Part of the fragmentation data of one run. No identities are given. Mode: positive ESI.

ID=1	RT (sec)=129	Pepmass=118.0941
mass, Abundance
91.068, 999
101.941, 685
108.087, 314
112.987, 400
114.969, 342

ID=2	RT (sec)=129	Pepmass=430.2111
mass, Abundance
84.045, 97
92.046, 88
130.069, 96
136.065, 180
137.071, 250
147.090, 87
165.072, 127
175.086, 134
176.091, 72
203.081, 157
248.103, 118
249.083, 121
249.099, 107
266.115, 999
267.120, 138
412.165, 87
428.040, 88
430.207, 116

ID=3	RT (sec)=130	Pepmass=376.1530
mass, Abundance
84.045, 151
156.050, 178
156.060, 168
158.073, 286
184.047, 370
186.066, 259
187.070, 205
210.021, 121
224.083, 168
226.892, 168
230.059, 161
231.060, 182
232.073, 128
247.080, 999
313.089, 282
332.131, 282
356.120, 148
358.114, 346

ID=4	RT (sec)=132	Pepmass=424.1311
mass, Abundance
84.044, 109
114.002, 191
156.011, 236
174.021, 89
186.022, 114
192.033, 583
193.038, 65
214.017, 242
214.031, 79
232.025, 80
259.038, 544
260.021, 188
260.043, 99
277.048, 292
278.027, 75
295.058, 999
296.063, 72
349.070, 370

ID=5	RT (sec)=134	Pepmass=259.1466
mass, Abundance
84.080, 523
85.084, 45
104.108, 45
136.956, 52
158.972, 50
159.969, 53
168.099, 47
176.985, 117
195.114, 346
196.100, 56
213.124, 999
213.149, 114
214.123, 83

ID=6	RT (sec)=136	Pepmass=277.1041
mass, Abundance
130.050, 92
149.021, 373
158.974, 310
163.981, 76
173.054, 109
176.983, 999
177.031, 80
178.999, 115
194.991, 283
196.000, 150
202.998, 174
203.021, 194
204.013, 110
213.085, 106
213.097, 82
219.056, 121
236.035, 156
238.049, 106

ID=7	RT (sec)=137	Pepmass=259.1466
mass, Abundance
84.081, 551
114.056, 40
168.101, 45
195.114, 300
196.116, 44
213.124, 999
213.146, 75
214.127, 162

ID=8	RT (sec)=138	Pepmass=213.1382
mass, Abundance
81.031, 259
84.043, 481
84.079, 999
107.051, 213
108.962, 204
119.863, 148
138.054, 139
140.972, 176
141.003, 213
141.083, 130
150.055, 278
158.982, 250
168.074, 342
169.108, 194
170.080, 500
174.991, 185
184.956, 213
196.116, 305

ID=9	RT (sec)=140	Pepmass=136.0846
mass, Abundance
91.054, 999
107.049, 202
108.052, 44
118.064, 47
119.049, 249

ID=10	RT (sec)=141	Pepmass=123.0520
mass, Abundance
80.050, 116
81.034, 72
91.053, 55
94.065, 57
95.049, 999
96.053, 48
121.067, 66

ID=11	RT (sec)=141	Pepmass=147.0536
mass, Abundance
74.016, 79
84.052, 129
89.039, 104
90.922, 79
91.056, 932
92.058, 125
92.065, 125
103.054, 208
109.029, 87
118.931, 58
119.049, 999
119.148, 67
120.054, 204
130.103, 104

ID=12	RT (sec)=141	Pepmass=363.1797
mass, Abundance
91.054, 98
119.048, 217
123.044, 314
136.076, 668
137.080, 44
147.044, 131
165.054, 657
166.058, 80
182.082, 999
183.087, 105

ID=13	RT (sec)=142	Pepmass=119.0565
mass, Abundance
80.947, 169
88.930, 250
91.055, 999
91.069, 184
91.081, 198
92.057, 198
94.997, 73
105.036, 485
117.059, 455

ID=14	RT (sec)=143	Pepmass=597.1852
mass, Abundance
136.079, 344
182.085, 941
192.007, 281
196.007, 201
227.982, 201
248.019, 178
254.010, 999
370.088, 184
372.070, 258
372.105, 190
399.056, 195
417.077, 901
417.144, 276
418.073, 528
419.072, 207
441.093, 258
442.511, 264
466.556, 184

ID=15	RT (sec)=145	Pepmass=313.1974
mass, Abundance
86.097, 266
91.054, 340
95.050, 64
118.063, 57
119.048, 144
123.042, 131
132.104, 197
133.108, 71
136.075, 722
137.079, 116
147.048, 85
156.058, 57
165.056, 820
165.076, 126
166.059, 135
182.080, 999
183.085, 212
286.079, 62

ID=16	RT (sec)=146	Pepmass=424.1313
mass, Abundance
84.043, 106
114.001, 192
156.011, 329
182.084, 84
186.022, 109
192.032, 743
214.017, 520
241.027, 84
259.038, 852
260.024, 246
260.043, 132
261.029, 84
277.049, 560
278.047, 114
295.059, 999
295.089, 84
296.064, 174
349.073, 544

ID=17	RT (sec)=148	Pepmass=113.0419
mass, Abundance
81.935, 48
95.025, 133
95.059, 149
95.969, 106
95.983, 53
96.007, 999
96.013, 542
96.016, 383
96.955, 69
109.013, 149

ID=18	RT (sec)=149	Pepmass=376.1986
mass, Abundance
86.096, 389
86.109, 74
113.035, 378
116.075, 65
131.999, 71
132.102, 999
132.115, 159
144.994, 88
146.069, 71
181.082, 79
215.031, 71
220.021, 71
236.200, 91
245.072, 236
250.089, 68
253.951, 85
256.988, 125
315.036, 68

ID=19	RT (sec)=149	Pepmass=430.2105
mass, Abundance
94.065, 249
107.069, 167
121.079, 334
130.047, 229
134.053, 164
136.062, 551
175.093, 185
177.105, 167
187.088, 188
189.105, 214
238.069, 246
250.116, 343
256.081, 460
274.090, 498
346.141, 559
376.154, 217
394.161, 999
412.171, 615

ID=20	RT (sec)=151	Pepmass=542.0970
mass, Abundance
106.023, 318
160.959, 309
218.084, 354
238.975, 826
256.978, 917
257.992, 409
270.999, 745
295.976, 427
295.990, 400
297.992, 409
334.007, 609
339.014, 327
370.008, 418
372.031, 609
400.015, 372
428.038, 427
430.026, 999
457.988, 354

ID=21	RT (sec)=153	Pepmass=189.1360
mass, Abundance
84.045, 586
85.026, 200
109.080, 165
118.976, 200
119.967, 179
130.050, 999
132.103, 227
132.960, 262
135.084, 227
143.047, 165
144.083, 172
144.143, 207
145.088, 131
153.025, 214
159.966, 158
172.096, 937
173.081, 158
184.936, 200

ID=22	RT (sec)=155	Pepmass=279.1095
mass, Abundance
121.026, 101
136.954, 256
149.023, 999
150.027, 101
153.956, 430
154.964, 112
158.974, 206
163.976, 81
167.033, 131
176.984, 810
177.008, 77
178.999, 277
194.993, 91
197.012, 144
202.998, 178
219.057, 281
236.029, 102
238.048, 105

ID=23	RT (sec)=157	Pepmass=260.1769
mass, Abundance
84.959, 191
86.097, 490
113.965, 186
130.048, 386
131.976, 263
147.076, 663
147.088, 459
158.987, 277
159.968, 999
167.973, 145
174.009, 245
176.987, 218
177.982, 327
179.001, 345
185.982, 173
218.928, 150
221.014, 150
221.973, 154

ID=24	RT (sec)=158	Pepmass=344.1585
mass, Abundance
110.059, 85
119.047, 157
121.082, 68
148.076, 95
161.082, 99
165.054, 116
172.074, 97
174.085, 70
182.081, 93
195.088, 108
280.119, 259
281.116, 155
308.113, 331
309.115, 118
324.223, 72
326.123, 999
326.146, 157
328.133, 103

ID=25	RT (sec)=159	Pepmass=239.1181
mass, Abundance
84.045, 602
84.059, 78
92.046, 41
93.034, 42
102.056, 52
108.043, 105
110.060, 999
111.065, 126
130.047, 213
175.085, 77
176.070, 92
194.080, 71
221.091, 58
222.077, 574
222.123, 43
223.080, 68

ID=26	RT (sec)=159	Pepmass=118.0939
mass, Abundance
91.056, 799
113.962, 999

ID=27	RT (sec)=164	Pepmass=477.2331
mass, Abundance
84.044, 82
110.060, 416
130.049, 60
222.074, 223
239.102, 999
239.131, 75
240.105, 98

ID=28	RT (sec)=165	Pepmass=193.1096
mass, Abundance
81.068, 101
83.997, 85
84.045, 66
107.052, 176
123.963, 60
132.960, 76
135.044, 999
136.961, 44
138.070, 66
146.082, 76
149.946, 66
151.947, 69
188.921, 57

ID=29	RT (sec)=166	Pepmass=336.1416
mass, Abundance
91.050, 262
110.071, 137
116.042, 187
117.058, 329
118.066, 150
130.047, 270
144.043, 320
145.055, 441
146.061, 579
147.064, 333
147.077, 142
161.072, 537
162.056, 445
190.050, 999
191.059, 429
207.075, 283
227.076, 200
273.090, 400

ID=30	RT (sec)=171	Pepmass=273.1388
mass, Abundance
116.036, 169
116.072, 339
132.100, 164
148.990, 169
165.036, 181
168.064, 186
172.057, 181
176.987, 480
176.999, 412
193.022, 198
195.016, 186
203.000, 220
203.013, 181
213.087, 175
214.074, 999
244.262, 169
247.046, 203
253.873, 186
